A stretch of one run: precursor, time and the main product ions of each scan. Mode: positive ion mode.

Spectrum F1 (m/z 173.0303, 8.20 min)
173.030, 4%;
150.014, 100%;
132.004, 22%;
122.019, 65%;
99.003, 11%

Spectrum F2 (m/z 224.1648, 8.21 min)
224.165, 100%;
206.154, 77%;
178.123, 5%;
164.107, 24%;
163.100, 4%;
155.975, 4%;
152.107, 4%;
138.092, 5%;
113.964, 3%

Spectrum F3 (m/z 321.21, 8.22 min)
321.206, 99%;
303.158, 90%;
261.148, 59%;
257.154, 59%;
229.160, 59%;
145.102, 100%;
133.101, 63%;
131.086, 76%;
105.070, 58%;
95.086, 58%

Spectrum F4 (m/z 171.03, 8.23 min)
148.019, 100%;
130.008, 57%;
120.024, 44%;
97.008, 72%;
78.997, 9%

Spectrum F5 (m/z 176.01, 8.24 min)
176.014, 17%;
166.029, 12%;
158.003, 23%;
148.019, 11%;
125.003, 100%;
106.992, 36%;
97.008, 25%

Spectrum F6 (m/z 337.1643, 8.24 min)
337.165, 100%;
305.138, 6%;
287.128, 11%;
235.133, 8%;
203.070, 7%;
165.092, 6%;
151.076, 6%;
139.039, 8%;
119.085, 8%;
107.086, 7%

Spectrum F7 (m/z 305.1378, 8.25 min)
305.137, 100%;
287.164, 44%;
287.128, 68%;
249.076, 65%;
245.153, 24%;
245.117, 25%;
203.107, 46%;
161.096, 21%;
145.101, 20%;
139.039, 26%

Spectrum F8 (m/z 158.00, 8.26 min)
148.019, 4%;
125.003, 100%;
106.992, 43%;
97.008, 45%;
78.997, 9%

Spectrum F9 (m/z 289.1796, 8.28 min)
289.179, 36%;
271.169, 100%;
191.107, 16%;
187.148, 18%;
165.091, 15%;
151.076, 77%;
145.101, 15%;
133.101, 30%;
125.060, 16%;
85.029, 36%

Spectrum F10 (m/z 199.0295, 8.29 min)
176.013, 30%;
158.003, 47%;
148.019, 4%;
125.003, 100%;
106.992, 41%;
97.008, 18%

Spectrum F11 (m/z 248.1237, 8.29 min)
248.124, 62%;
230.116, 11%;
224.928, 100%;
196.932, 6%;
97.101, 6%;
95.086, 5%

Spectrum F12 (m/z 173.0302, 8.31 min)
173.030, 4%;
150.014, 100%;
132.004, 22%;
122.019, 67%;
99.003, 12%

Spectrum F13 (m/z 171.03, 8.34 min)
148.019, 100%;
130.008, 58%;
120.024, 46%;
97.008, 74%;
78.997, 9%

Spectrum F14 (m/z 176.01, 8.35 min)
176.014, 16%;
166.029, 12%;
158.003, 23%;
148.019, 11%;
125.003, 100%;
106.992, 36%;
97.008, 25%;
78.997, 4%

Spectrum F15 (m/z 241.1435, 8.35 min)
241.143, 62%;
223.133, 37%;
205.123, 54%;
181.123, 32%;
177.128, 21%;
163.112, 47%;
135.117, 96%;
125.096, 34%;
121.101, 100%;
107.086, 31%

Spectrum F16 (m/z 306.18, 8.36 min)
306.176, 78%;
189.124, 7%;
116.071, 16%;
86.097, 100%

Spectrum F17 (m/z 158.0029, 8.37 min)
148.018, 4%;
125.002, 100%;
106.992, 42%;
97.008, 45%;
78.997, 9%

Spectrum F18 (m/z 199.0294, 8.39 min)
176.014, 29%;
158.003, 46%;
125.003, 100%;
106.992, 42%;
97.008, 18%

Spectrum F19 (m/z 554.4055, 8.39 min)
554.406, 100%;
536.395, 20%;
518.384, 16%;
500.374, 6%;
462.358, 7%;
444.347, 7%;
312.217, 10%;
238.180, 7%;
156.102, 10%;
95.086, 6%

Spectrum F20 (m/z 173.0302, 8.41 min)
173.030, 4%;
150.014, 100%;
132.004, 22%;
122.019, 66%;
99.003, 12%

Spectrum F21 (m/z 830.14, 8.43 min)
184.074, 100%;
125.000, 8%;
104.107, 18%;
86.097, 19%

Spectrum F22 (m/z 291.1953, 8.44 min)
291.195, 48%;
207.138, 76%;
197.118, 19%;
189.128, 30%;
151.076, 100%;
135.117, 13%;
123.080, 13%;
111.081, 47%;
95.086, 11%;
93.070, 11%

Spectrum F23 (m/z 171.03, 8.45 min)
148.019, 100%;
130.008, 56%;
120.024, 44%;
97.008, 73%;
78.997, 9%

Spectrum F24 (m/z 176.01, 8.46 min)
176.014, 17%;
166.029, 12%;
158.003, 23%;
148.019, 11%;
125.003, 100%;
106.992, 36%;
97.008, 26%

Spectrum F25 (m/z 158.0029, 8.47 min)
148.018, 4%;
125.002, 100%;
106.992, 42%;
97.008, 45%;
78.997, 9%

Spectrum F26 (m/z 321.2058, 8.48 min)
321.206, 56%;
303.195, 33%;
229.159, 76%;
211.149, 74%;
187.149, 43%;
169.101, 42%;
145.101, 100%;
143.086, 30%;
133.101, 30%;
131.086, 52%

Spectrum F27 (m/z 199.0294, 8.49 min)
176.014, 29%;
158.003, 47%;
148.019, 4%;
125.003, 100%;
106.992, 42%;
97.008, 19%;
78.997, 4%

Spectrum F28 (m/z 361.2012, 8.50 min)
361.201, 100%;
343.191, 7%;
341.154, 7%;
329.176, 23%;
273.112, 12%;
269.154, 17%;
159.117, 9%;
149.060, 7%;
127.039, 97%;
99.044, 8%

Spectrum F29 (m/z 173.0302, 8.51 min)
173.030, 4%;
150.014, 100%;
132.004, 22%;
122.019, 66%;
99.003, 11%

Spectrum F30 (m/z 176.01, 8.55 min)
176.014, 16%;
166.029, 13%;
158.003, 22%;
148.019, 11%;
125.003, 100%;
106.992, 36%;
97.008, 27%

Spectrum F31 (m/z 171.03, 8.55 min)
148.019, 100%;
130.008, 56%;
120.024, 46%;
97.008, 73%;
78.997, 9%

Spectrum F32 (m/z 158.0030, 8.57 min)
148.018, 4%;
125.002, 100%;
106.992, 42%;
97.008, 44%;
78.997, 8%

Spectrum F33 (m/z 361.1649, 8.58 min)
361.165, 100%;
301.143, 12%;
283.133, 8%;
259.133, 7%;
243.101, 6%;
241.123, 8%;
218.094, 26%;
217.087, 8%;
203.070, 6%;
201.091, 6%

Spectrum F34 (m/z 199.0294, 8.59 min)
176.013, 30%;
158.003, 47%;
148.019, 4%;
125.003, 100%;
106.992, 41%;
97.008, 19%

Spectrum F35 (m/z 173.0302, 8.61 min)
173.030, 4%;
150.014, 100%;
132.004, 23%;
122.019, 67%;
99.003, 12%

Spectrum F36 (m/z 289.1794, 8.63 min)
289.179, 60%;
271.169, 47%;
231.138, 20%;
229.159, 16%;
213.127, 22%;
187.112, 14%;
151.076, 100%;
145.102, 15%;
133.102, 16%;
109.065, 17%

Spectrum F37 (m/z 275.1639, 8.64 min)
275.164, 14%;
228.962, 27%;
215.144, 100%;
210.951, 56%;
197.133, 7%;
173.096, 5%;
159.081, 9%;
145.102, 4%;
84.960, 12%

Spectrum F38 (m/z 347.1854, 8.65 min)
347.185, 100%;
329.175, 38%;
283.169, 28%;
245.154, 24%;
229.123, 24%;
187.112, 30%;
159.117, 23%;
135.081, 25%;
107.086, 24%;
95.086, 23%

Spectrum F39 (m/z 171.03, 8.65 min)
148.019, 100%;
130.008, 57%;
120.024, 46%;
97.008, 76%;
78.997, 9%

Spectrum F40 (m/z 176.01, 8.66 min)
176.014, 17%;
166.029, 14%;
158.003, 23%;
148.019, 12%;
125.003, 100%;
106.992, 37%;
97.008, 27%;
78.997, 4%

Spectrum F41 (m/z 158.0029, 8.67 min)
148.019, 4%;
125.003, 100%;
106.992, 41%;
97.008, 45%;
78.997, 9%

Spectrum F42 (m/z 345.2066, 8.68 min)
345.207, 100%;
327.196, 11%;
327.159, 12%;
211.180, 13%;
165.091, 97%;
133.065, 11%;
121.065, 12%;
111.044, 14%;
105.070, 13%;
93.070, 10%

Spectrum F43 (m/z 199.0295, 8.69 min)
176.014, 30%;
158.003, 47%;
148.019, 4%;
125.003, 100%;
106.992, 42%;
97.008, 18%;
78.997, 4%

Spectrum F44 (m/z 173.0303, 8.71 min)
173.030, 5%;
150.014, 100%;
132.004, 22%;
122.019, 67%;
99.003, 12%

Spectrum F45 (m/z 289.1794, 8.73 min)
289.180, 92%;
271.169, 96%;
229.159, 18%;
191.107, 18%;
177.091, 17%;
151.076, 100%;
145.102, 19%;
133.101, 29%;
109.065, 24%;
85.029, 26%

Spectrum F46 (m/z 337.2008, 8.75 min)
337.201, 78%;
305.175, 30%;
235.133, 21%;
193.123, 65%;
169.122, 16%;
151.076, 50%;
137.060, 16%;
129.055, 16%;
111.081, 20%;
97.029, 100%

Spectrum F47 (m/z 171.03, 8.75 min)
148.019, 100%;
130.008, 57%;
120.024, 45%;
97.008, 76%;
78.997, 9%

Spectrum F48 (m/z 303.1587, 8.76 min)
303.159, 100%;
261.149, 21%;
245.118, 80%;
243.138, 11%;
227.107, 19%;
203.107, 31%;
202.099, 19%;
201.091, 17%;
161.096, 9%;
161.060, 8%

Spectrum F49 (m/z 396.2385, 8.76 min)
396.244, 18%;
378.229, 27%;
179.143, 34%;
165.091, 87%;
139.112, 33%;
123.081, 13%;
121.101, 27%;
95.086, 27%;
95.049, 44%;
83.049, 100%

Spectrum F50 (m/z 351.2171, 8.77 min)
351.217, 22%;
235.133, 100%;
207.138, 5%;
175.112, 5%

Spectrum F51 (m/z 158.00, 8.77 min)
148.019, 4%;
125.003, 100%;
106.992, 41%;
97.008, 43%;
78.997, 8%

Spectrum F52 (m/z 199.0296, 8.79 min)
176.014, 28%;
158.003, 46%;
148.019, 4%;
125.003, 100%;
106.992, 43%;
97.008, 19%

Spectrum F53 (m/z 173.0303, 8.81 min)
173.030, 4%;
150.014, 100%;
132.004, 22%;
122.019, 65%;
99.003, 11%

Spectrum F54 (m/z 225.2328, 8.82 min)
225.233, 100%;
214.973, 15%;
208.206, 14%;
196.962, 15%;
157.170, 8%;
154.159, 73%;
140.144, 24%;
138.128, 13%;
86.097, 9%;
84.081, 12%

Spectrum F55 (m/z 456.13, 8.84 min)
456.132, 100%;
420.156, 63%;
384.179, 34%

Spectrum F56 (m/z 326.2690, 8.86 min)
308.258, 100%;
290.248, 10%;
181.159, 24%;
112.076, 11%;
110.060, 16%;
97.101, 11%;
94.065, 12%;
83.086, 7%;
82.065, 41%;
80.050, 10%

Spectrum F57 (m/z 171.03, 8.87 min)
148.019, 100%;
130.008, 57%;
120.024, 46%;
97.008, 78%;
78.997, 9%

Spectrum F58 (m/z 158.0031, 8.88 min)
148.019, 4%;
125.003, 100%;
106.992, 41%;
97.008, 43%;
78.997, 8%

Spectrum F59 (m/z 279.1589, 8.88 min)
279.158, 100%;
261.149, 28%;
247.133, 26%;
219.138, 57%;
207.102, 61%;
201.128, 24%;
173.133, 21%;
159.117, 21%;
149.096, 21%;
119.086, 20%

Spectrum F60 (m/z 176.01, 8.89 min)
176.014, 17%;
166.029, 14%;
158.003, 23%;
148.019, 13%;
125.003, 100%;
106.992, 36%;
97.008, 26%;
78.997, 4%

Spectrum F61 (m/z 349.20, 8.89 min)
349.201, 100%;
331.191, 53%;
313.179, 27%;
285.185, 27%;
257.154, 52%;
229.123, 26%;
219.102, 34%;
211.148, 26%;
139.076, 99%;
107.086, 30%

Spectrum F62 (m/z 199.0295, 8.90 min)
176.014, 31%;
158.003, 48%;
148.019, 4%;
125.003, 100%;
106.992, 41%;
97.008, 17%

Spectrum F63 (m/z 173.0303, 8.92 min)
173.030, 5%;
150.014, 100%;
132.004, 20%;
122.019, 66%;
99.003, 11%

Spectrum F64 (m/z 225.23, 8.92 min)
225.233, 12%;
179.060, 24%;
178.058, 6%;
177.055, 5%;
154.159, 9%;
151.029, 100%;
150.027, 44%;
149.024, 33%

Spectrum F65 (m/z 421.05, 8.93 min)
393.052, 13%;
285.072, 18%;
257.040, 11%;
245.036, 12%;
235.015, 15%;
217.005, 31%;
206.984, 11%;
188.973, 16%;
177.055, 73%;
149.024, 100%

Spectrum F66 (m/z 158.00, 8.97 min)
148.019, 5%;
125.003, 100%;
106.992, 42%;
97.008, 46%;
78.997, 9%

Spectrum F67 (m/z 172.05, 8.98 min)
149.023, 47%;
148.977, 94%;
148.019, 35%;
139.017, 38%;
130.967, 43%;
130.010, 100%;
125.961, 27%;
121.005, 27%;
120.024, 23%;
97.008, 65%

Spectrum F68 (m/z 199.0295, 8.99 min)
176.014, 30%;
158.003, 47%;
148.019, 4%;
125.003, 100%;
106.992, 42%;
97.008, 18%;
78.997, 4%

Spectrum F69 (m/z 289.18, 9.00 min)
289.180, 100%;
271.169, 53%;
191.107, 20%;
189.128, 11%;
177.091, 10%;
151.076, 13%;
149.096, 12%;
149.060, 64%;
121.101, 12%;
109.065, 10%

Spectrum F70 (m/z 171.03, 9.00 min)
148.019, 100%;
130.008, 57%;
120.024, 45%;
97.008, 75%;
78.997, 8%

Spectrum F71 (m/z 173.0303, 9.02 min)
173.030, 5%;
150.014, 100%;
132.004, 23%;
122.019, 67%;
99.003, 12%

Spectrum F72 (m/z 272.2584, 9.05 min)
272.259, 64%;
254.248, 100%;
104.071, 8%;
100.076, 14%;
86.060, 5%

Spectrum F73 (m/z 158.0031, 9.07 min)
148.019, 4%;
125.003, 100%;
106.992, 41%;
97.008, 43%;
78.997, 8%

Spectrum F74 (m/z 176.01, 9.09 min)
176.014, 17%;
166.029, 15%;
158.003, 22%;
148.019, 13%;
125.003, 100%;
106.992, 35%;
97.008, 26%

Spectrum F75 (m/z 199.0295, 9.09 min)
176.014, 29%;
158.003, 45%;
148.019, 4%;
125.003, 100%;
106.992, 41%;
97.008, 18%

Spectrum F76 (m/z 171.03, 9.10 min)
148.019, 100%;
130.008, 57%;
120.024, 45%;
97.008, 76%;
78.997, 9%

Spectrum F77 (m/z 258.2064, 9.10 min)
226.181, 100%;
181.159, 11%;
180.175, 22%;
173.133, 9%;
163.149, 18%;
121.101, 6%;
107.086, 8%;
95.086, 7%;
83.086, 7%;
81.070, 7%

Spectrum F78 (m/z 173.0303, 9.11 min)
173.030, 5%;
150.014, 100%;
132.004, 22%;
122.019, 66%;
99.003, 11%

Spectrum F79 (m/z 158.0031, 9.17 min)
148.019, 5%;
125.003, 100%;
106.992, 42%;
97.008, 45%;
78.997, 9%

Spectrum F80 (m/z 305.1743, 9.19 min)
305.174, 100%;
287.200, 49%;
287.164, 55%;
247.134, 28%;
195.102, 45%;
163.076, 59%;
153.091, 29%;
149.060, 22%;
125.096, 22%;
107.086, 50%

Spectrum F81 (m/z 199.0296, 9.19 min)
176.014, 30%;
158.003, 47%;
148.019, 4%;
125.003, 100%;
106.992, 42%;
97.008, 18%

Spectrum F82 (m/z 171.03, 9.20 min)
148.019, 100%;
130.008, 57%;
120.024, 45%;
97.008, 75%;
78.997, 8%

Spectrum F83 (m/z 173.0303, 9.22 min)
173.030, 5%;
150.014, 100%;
132.004, 23%;
122.019, 66%;
99.003, 12%

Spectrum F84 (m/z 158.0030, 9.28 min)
148.019, 5%;
125.003, 100%;
106.992, 40%;
97.008, 44%;
78.997, 9%

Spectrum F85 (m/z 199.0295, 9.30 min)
176.014, 30%;
158.003, 48%;
148.019, 4%;
125.003, 100%;
106.992, 42%;
97.008, 18%

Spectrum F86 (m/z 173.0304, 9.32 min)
173.030, 5%;
150.014, 100%;
132.004, 23%;
122.019, 68%;
99.003, 12%

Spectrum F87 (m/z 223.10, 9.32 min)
199.997, 18%;
194.991, 4%;
178.971, 5%;
177.055, 23%;
176.981, 18%;
149.024, 100%

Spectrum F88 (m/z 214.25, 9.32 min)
214.253, 100%;
208.980, 20%;
206.984, 5%;
190.969, 4%;
188.973, 9%;
150.015, 13%;
149.941, 10%;
132.004, 3%;
131.930, 3%;
122.019, 4%

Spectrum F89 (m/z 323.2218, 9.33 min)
323.222, 62%;
231.175, 100%;
213.164, 79%;
147.117, 78%;
133.101, 96%;
121.101, 74%;
107.086, 59%;
95.086, 73%;
91.055, 51%;
81.070, 65%

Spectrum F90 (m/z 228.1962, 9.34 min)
193.159, 35%;
175.149, 81%;
151.148, 14%;
133.101, 24%;
119.086, 18%;
109.101, 68%;
97.101, 28%;
95.086, 100%;
83.086, 38%;
81.070, 40%

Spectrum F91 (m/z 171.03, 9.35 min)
148.019, 100%;
130.008, 56%;
120.024, 47%;
97.008, 78%;
78.997, 9%

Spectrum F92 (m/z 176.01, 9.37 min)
176.014, 17%;
166.029, 18%;
158.003, 23%;
148.019, 15%;
138.034, 4%;
125.003, 100%;
106.992, 36%;
97.008, 27%

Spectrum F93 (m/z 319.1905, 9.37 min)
319.190, 100%;
301.180, 35%;
273.185, 18%;
185.133, 19%;
161.097, 18%;
157.101, 20%;
135.080, 19%;
133.101, 26%;
131.085, 20%;
107.086, 28%

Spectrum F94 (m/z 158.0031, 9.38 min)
148.019, 5%;
125.003, 100%;
106.992, 41%;
97.008, 44%;
78.997, 9%

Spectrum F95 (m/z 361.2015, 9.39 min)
361.201, 100%;
343.191, 11%;
283.169, 9%;
161.097, 8%;
159.117, 8%;
137.096, 9%;
133.101, 8%;
119.086, 7%;
107.086, 7%;
105.070, 8%

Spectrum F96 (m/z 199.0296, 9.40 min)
176.014, 30%;
158.003, 47%;
148.019, 5%;
125.003, 100%;
106.992, 41%;
97.008, 18%;
78.997, 4%

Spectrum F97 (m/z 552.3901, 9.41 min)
552.391, 97%;
534.380, 100%;
516.370, 17%;
478.356, 9%;
310.201, 13%;
196.134, 6%;
156.102, 19%;
121.101, 5%;
95.086, 7%;
93.070, 4%

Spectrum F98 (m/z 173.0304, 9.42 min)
173.030, 5%;
150.014, 100%;
132.004, 23%;
122.019, 68%;
99.003, 12%

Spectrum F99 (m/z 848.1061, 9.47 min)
184.074, 100%;
125.000, 10%;
104.107, 7%;
86.097, 17%

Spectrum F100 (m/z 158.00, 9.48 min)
148.019, 5%;
125.003, 100%;
106.992, 40%;
97.008, 43%;
78.997, 8%

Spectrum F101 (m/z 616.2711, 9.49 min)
616.273, 26%;
557.164, 5%;
488.359, 100%;
470.348, 39%;
236.150, 56%;
144.102, 9%

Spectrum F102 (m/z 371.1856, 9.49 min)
371.184, 94%;
187.075, 13%;
163.112, 14%;
145.101, 14%;
137.060, 22%;
133.101, 14%;
119.086, 15%;
109.065, 100%;
107.086, 16%;
95.049, 19%

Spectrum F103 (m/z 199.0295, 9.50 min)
176.014, 29%;
158.003, 46%;
148.019, 5%;
125.003, 100%;
106.992, 41%;
97.008, 18%

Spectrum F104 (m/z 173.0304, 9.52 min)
173.030, 5%;
150.014, 100%;
132.004, 22%;
122.019, 68%;
99.003, 12%

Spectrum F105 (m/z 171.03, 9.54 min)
148.019, 100%;
130.008, 57%;
120.024, 46%;
97.008, 76%;
78.997, 8%

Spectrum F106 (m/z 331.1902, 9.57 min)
331.190, 100%;
313.180, 20%;
271.169, 14%;
229.123, 11%;
145.102, 11%;
133.102, 14%;
119.086, 15%;
107.086, 11%;
95.086, 13%;
93.070, 12%

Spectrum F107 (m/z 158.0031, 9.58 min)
148.019, 5%;
125.003, 100%;
106.992, 39%;
97.008, 43%;
78.997, 8%

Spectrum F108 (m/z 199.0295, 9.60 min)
176.014, 29%;
158.003, 46%;
148.019, 5%;
125.003, 100%;
106.992, 41%;
97.008, 18%

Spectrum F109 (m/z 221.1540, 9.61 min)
221.154, 100%;
203.143, 3%;
179.143, 4%;
175.148, 3%;
174.985, 4%;
161.133, 34%;
151.076, 7%;
133.101, 10%;
121.101, 2%;
119.086, 5%

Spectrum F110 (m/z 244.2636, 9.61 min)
244.264, 13%;
226.253, 100%;
97.101, 8%;
83.086, 10%

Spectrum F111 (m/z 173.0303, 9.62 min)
173.030, 6%;
150.014, 100%;
132.004, 23%;
122.019, 66%;
99.003, 12%

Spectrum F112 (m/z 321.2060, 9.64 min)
321.206, 75%;
229.159, 64%;
211.149, 53%;
187.148, 42%;
169.101, 35%;
145.101, 100%;
133.101, 36%;
131.086, 83%;
119.086, 41%;
105.070, 32%

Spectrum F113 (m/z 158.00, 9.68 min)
148.019, 5%;
125.003, 100%;
106.992, 39%;
97.008, 42%;
78.997, 8%

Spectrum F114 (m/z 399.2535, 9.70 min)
381.244, 16%;
211.149, 7%;
201.128, 7%;
173.133, 6%;
173.097, 6%;
151.076, 7%;
131.086, 13%;
119.086, 10%;
115.076, 14%;
91.054, 100%

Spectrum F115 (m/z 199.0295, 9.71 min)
176.014, 31%;
158.003, 46%;
148.019, 5%;
125.003, 100%;
106.992, 41%;
97.008, 19%

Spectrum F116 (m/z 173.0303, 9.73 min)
173.030, 6%;
150.014, 100%;
132.004, 23%;
122.019, 67%;
99.003, 12%

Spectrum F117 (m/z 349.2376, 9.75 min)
349.238, 59%;
257.190, 100%;
239.179, 55%;
233.118, 70%;
229.195, 53%;
215.180, 95%;
173.133, 53%;
159.117, 39%;
145.101, 39%;
119.086, 39%

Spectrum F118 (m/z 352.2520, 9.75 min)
352.252, 26%;
334.241, 100%;
252.269, 13%;
124.006, 66%;
109.101, 11%;
105.996, 9%;
97.101, 5%;
95.086, 13%;
83.086, 6%;
81.070, 11%

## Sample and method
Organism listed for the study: Pseudonitzschia
Acquired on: Q-Exactive
Preparation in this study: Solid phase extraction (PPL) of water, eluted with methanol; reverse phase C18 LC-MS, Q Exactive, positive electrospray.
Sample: material: coastal seawater dissolved organic matter; extract: unfiltered; setting: coastal seawater site
Study: Pseudonitzschia Metabolomes
